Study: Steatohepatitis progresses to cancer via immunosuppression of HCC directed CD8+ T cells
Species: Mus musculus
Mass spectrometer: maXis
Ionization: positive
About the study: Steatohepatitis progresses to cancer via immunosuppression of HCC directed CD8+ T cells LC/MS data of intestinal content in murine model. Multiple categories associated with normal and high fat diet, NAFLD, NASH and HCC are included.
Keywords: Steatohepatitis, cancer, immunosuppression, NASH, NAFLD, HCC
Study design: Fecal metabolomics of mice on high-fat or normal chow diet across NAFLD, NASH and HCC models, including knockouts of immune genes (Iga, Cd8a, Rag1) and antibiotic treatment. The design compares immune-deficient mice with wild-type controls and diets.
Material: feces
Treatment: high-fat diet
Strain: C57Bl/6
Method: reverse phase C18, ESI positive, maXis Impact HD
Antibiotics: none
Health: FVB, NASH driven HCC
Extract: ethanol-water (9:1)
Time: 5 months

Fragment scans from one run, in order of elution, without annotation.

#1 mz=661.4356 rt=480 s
183.1498 43
229.1521 1000
230.1540 81
339.2854 219
661.4326 393

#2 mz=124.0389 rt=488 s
106.0290 36
124.0390 1000

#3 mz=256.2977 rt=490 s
146.9799 88
149.1000 154
170.1901 84
179.0194 110
186.1728 110
187.0223 66
214.0723 123
223.0356 106
225.0767 70
245.1355 66
256.2992 1000

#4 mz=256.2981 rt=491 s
109.1012 106
116.0023 97
136.9290 66
164.9922 154
172.9529 101
185.1079 53
204.0892 101
207.1829 53
212.1065 93
253.9581 70
256.3009 1000

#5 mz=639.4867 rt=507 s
281.1681 34
321.2101 178
322.2142 50
323.2584 47
339.2166 778
340.2233 110
345.2411 34
357.2308 835
358.2359 256
375.2411 270
494.2715 50
637.3693 35
637.4147 63
639.4835 1000

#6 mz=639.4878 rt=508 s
117.0901 26
170.0818 27
177.1255 27
178.0854 35
182.0493 35
189.1621 26
271.2348 29
313.2733 62
321.2050 263
327.0218 33
331.1662 39
337.1573 30
337.2424 43
339.1240 37
339.2179 609
340.2145 91
343.2158 60
349.2993 29
357.2325 448
358.2344 110
366.2304 27
366.2683 29
375.2413 444
376.2444 29
415.2822 34
459.3330 30
492.3536 27
501.3800 28
556.4954 31
619.4125 36
620.4288 40
623.4464 28
626.4365 30
637.4163 28
637.4604 48
639.4852 1000

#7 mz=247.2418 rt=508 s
123.1159 107
124.0869 231
149.9869 107
165.0768 102
187.1087 116
193.0323 200
214.8807 98
228.2272 116
229.0814 80
241.1117 71
247.2442 1000

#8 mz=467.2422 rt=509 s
93.0706 50
133.0872 100
145.1018 53
149.0998 253
152.0632 59
155.0075 170
161.1100 52
187.1159 55
191.0216 55
198.1194 81
213.1210 52
229.0470 96
229.1578 70
230.8166 57
231.1154 53
233.1203 72
249.1719 50
257.1860 52
283.1891 68
294.3278 59
303.2200 63
310.2616 55
311.1984 52
315.1905 72
326.1879 66
335.2389 50
345.3363 53
387.8207 52
395.2541 61
406.3027 52
431.3510 50
450.2974 81
464.3090 87
465.3196 142
465.3538 63
467.2376 1000

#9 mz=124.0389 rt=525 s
79.8820 73
124.0377 1000

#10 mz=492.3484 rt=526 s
81.0695 92
109.0019 121
136.0769 95
140.1454 84
141.0175 113
142.0245 116
149.0083 107
149.1309 84
155.0115 298
161.1314 95
165.0911 84
173.0228 173
189.0788 87
229.0474 92
247.0576 153
259.2394 110
265.1679 95
309.2277 104
320.3285 465
321.3336 185
327.2394 87
338.3397 223
343.1384 101
345.2133 104
355.3241 237
357.2940 104
435.2815 136
447.2924 142
474.3344 176
476.3424 118
481.2774 90
489.3019 127
489.3758 162
490.3365 124
490.4095 113
492.3483 1000

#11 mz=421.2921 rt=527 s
85.0636 59
95.0865 85
119.0831 85
123.1122 66
133.1007 64
136.9139 77
149.0933 64
159.1190 101
161.0919 82
173.1333 74
175.1441 61
179.1030 69
183.0430 120
193.0963 64
201.1229 69
201.1645 77
213.1196 74
223.1510 74
227.0589 74
230.0770 72
249.1780 77
275.1968 90
279.2440 96
285.7002 69
295.2083 90
331.3013 90
355.2095 61
361.3163 64
362.3192 80
385.2813 125
385.3164 149
386.2801 80
407.3826 112
409.1201 77
419.2994 90
421.2881 1000

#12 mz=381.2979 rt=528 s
80.9519 112
100.0737 116
100.1080 119
109.1025 84
116.9826 88
121.0342 102
133.0906 95
134.9727 109
140.9952 98
171.0793 67
215.1763 112
216.0668 81
263.2263 67
266.0436 74
293.0276 88
294.1460 123
301.1515 102
301.6751 74
315.0306 105
321.2431 74
338.1659 88
339.2411 95
343.2188 168
344.2418 98
357.1867 119
358.1555 95
359.2224 84
361.6992 74
362.2488 119
365.2654 109
367.1798 91
379.1605 81
379.2790 137
379.3100 70
379.3718 81
381.2956 1000

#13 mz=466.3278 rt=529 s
97.1020 226
121.0993 237
122.0699 186
137.0886 141
141.1241 141
167.0759 158
168.0352 141
176.0429 147
176.1460 198
185.1062 141
198.0493 271
199.1504 164
207.0939 141
221.2203 158
222.1167 147
223.1574 169
230.0937 147
231.0715 169
264.2097 158
288.1925 181
289.1391 175
290.1379 147
294.3163 1000
295.3063 186
297.2064 147
307.1982 147
312.3282 350
314.2206 141
331.1219 186
348.6646 169
392.2961 192
403.1756 192
441.2402 147
445.2544 153
445.3351 158
464.3002 220

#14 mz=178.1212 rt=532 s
119.0506 51
134.0948 71
136.0820 78
159.0786 56
175.1141 101
178.1180 1000

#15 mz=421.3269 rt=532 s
113.0213 40
121.0270 30
121.0632 34
135.1082 24
137.0563 23
165.0881 26
183.0386 44
185.0680 31
188.0923 36
197.1028 22
228.9100 31
248.1123 26
261.1848 29
268.1699 26
293.1782 32
303.2897 29
306.0724 22
316.0537 23
324.7081 27
331.1759 27
337.1111 23
348.1538 30
355.2119 35
359.2724 22
371.2082 28
374.2313 31
377.2628 31
383.0764 29
383.2581 24
383.2948 29
384.1374 37
390.7060 24
401.7166 26
403.3181 29
419.3192 63
421.3286 1000

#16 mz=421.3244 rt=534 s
97.0985 76
137.1326 90
138.0927 87
155.0096 368
155.1057 90
173.0161 94
173.1333 105
181.1583 87
183.0389 177
207.0997 144
217.1787 79
217.2062 116
221.1520 134
229.2016 90
241.1226 108
262.1281 87
279.2019 134
289.0343 69
293.1377 69
333.1680 126
337.2038 105
340.2213 83
354.1874 83
355.2620 87
373.2147 79
387.3275 144
389.6692 116
396.2726 119
402.1161 166
402.8083 87
404.3149 123
406.1950 94
407.2864 76
419.2469 123
419.3217 87
421.3239 1000

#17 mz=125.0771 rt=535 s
84.9605 290
98.0604 174
102.9558 316
125.0762 1000

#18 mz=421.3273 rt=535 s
97.1264 115
107.0882 140
109.0985 86
147.1189 108
155.0083 104
157.0942 137
163.1478 112
168.0983 90
173.1338 76
183.0440 162
187.1468 104
202.0926 79
203.0990 83
229.1959 76
249.1701 86
253.1150 83
270.2391 133
281.1930 112
295.2449 93
308.9308 90
310.9758 79
337.1980 86
349.2567 83
355.0097 76
378.2491 112
381.2320 97
383.1075 86
386.6848 86
388.3130 86
393.7620 86
410.0368 79
416.1551 90
419.0202 133
419.1850 126
419.2687 212
421.3262 1000

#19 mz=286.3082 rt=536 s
85.1019 113
97.0994 90
171.1097 90
186.0592 77
199.1726 77
213.9620 87
218.9788 133
219.0659 90
226.1217 40
227.1582 147
229.1021 53
232.0472 57
232.9339 97
241.2692 93
243.2037 67
246.0705 107
257.1305 40
264.0090 63
264.1550 117
268.9975 87
273.0760 60
274.1798 87
284.2953 57
284.3346 103
286.3087 1000

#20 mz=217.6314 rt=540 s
82.0733 84
95.0860 161
98.9754 65
112.9873 57
119.0054 80
130.9991 460
132.0040 157
133.0980 134
133.9649 96
134.9930 88
146.9920 69
149.0102 1000
149.1367 96
151.9407 80
154.9383 77
167.0209 260
177.0066 77
182.1222 111
189.1600 107
195.0174 80
197.1209 621
201.9699 96
206.1262 667
207.1257 146
215.1272 107
216.0900 88

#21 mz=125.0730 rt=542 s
78.0344 553
80.0537 1000
84.9621 553
92.0390 316
102.9693 684

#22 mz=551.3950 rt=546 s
131.0032 55
173.0932 42
197.1300 41
205.1580 43
206.1240 87
233.1468 47
243.1347 46
319.1955 51
337.2104 119
337.2727 67
369.3315 61
374.2542 1000
374.7586 520
375.2619 123
375.7627 47
395.2107 41
548.9079 57
549.3725 55
551.3951 123

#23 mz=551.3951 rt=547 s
81.0721 58
131.0013 113
149.0097 52
163.1474 65
206.1248 122
243.1433 77
266.0822 44
298.1702 43
319.1910 61
337.2004 209
337.2758 49
338.2072 117
355.1848 70
356.2192 65
374.2557 1000
374.7592 407
375.2430 89
548.3591 45
549.3071 42
549.3852 104
549.4179 51
551.3961 140

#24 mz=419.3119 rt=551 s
99.0860 38
107.0851 52
121.1007 58
134.1057 41
136.0806 37
149.1307 35
151.1547 61
154.9481 64
157.0206 38
163.0207 40
174.0706 50
177.0506 53
204.1147 31
219.1794 49
244.1321 37
255.1346 44
275.1198 43
289.1352 50
290.1585 41
292.9731 38
299.2068 55
306.3207 35
310.1234 31
312.2725 37
323.2433 32
337.2072 49
373.9919 40
374.7597 52
375.2566 52
376.2483 43
389.7767 38
395.2201 35
403.2692 37
417.2664 40
417.3344 61
419.3116 1000

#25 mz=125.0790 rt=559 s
84.0171 267
84.9602 267
125.0792 1000

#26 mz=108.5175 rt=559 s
86.0067 436
87.0052 1000
95.0116 132
96.0090 157
99.0115 112
100.9422 132

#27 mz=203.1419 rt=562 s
105.0699 97
121.0643 68
123.1163 77
137.0201 84
141.0100 71
141.9719 61
143.0800 71
147.1068 161
151.0156 81
156.1145 161
156.1359 123
158.9816 74
162.1110 84
165.1216 290
171.0738 90
171.1236 436
180.0995 119
180.1282 1000
181.1195 84
184.0710 45
187.0995 65
189.1353 310
190.2154 58
192.1312 100
193.1476 129
198.1358 455
198.7880 90
200.1264 55

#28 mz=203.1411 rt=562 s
134.9915 56
151.0392 124
153.1122 232
156.1180 124
165.1239 322
167.0282 137
171.1200 614
174.1267 189
180.1234 1000
188.1121 142
189.1335 669
192.1321 167
198.1386 502

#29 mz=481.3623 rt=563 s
126.0682 38
127.1540 47
131.0003 39
133.0657 34
137.0966 37
152.1056 37
153.0656 36
154.0295 36
223.0632 55
224.1758 34
225.0428 55
262.1618 36
285.2489 43
298.0831 39
302.6960 40
309.1059 37
339.1937 40
339.2507 39
340.2318 40
341.2531 40
364.2510 58
373.1018 34
388.2650 42
401.7720 40
439.2063 36
439.3434 38
443.3814 52
445.1272 34
447.3598 52
462.2670 87
465.3807 39
479.2678 79
479.3166 124
479.3453 174
479.5762 40
481.3655 1000

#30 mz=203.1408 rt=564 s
100.9956 83
153.1081 92
156.1187 92
165.0978 113
165.1171 199
169.0220 53
171.1242 240
176.9180 47
177.8694 59
179.1187 80
179.9978 110
180.1267 1000
189.1319 267
198.1357 243
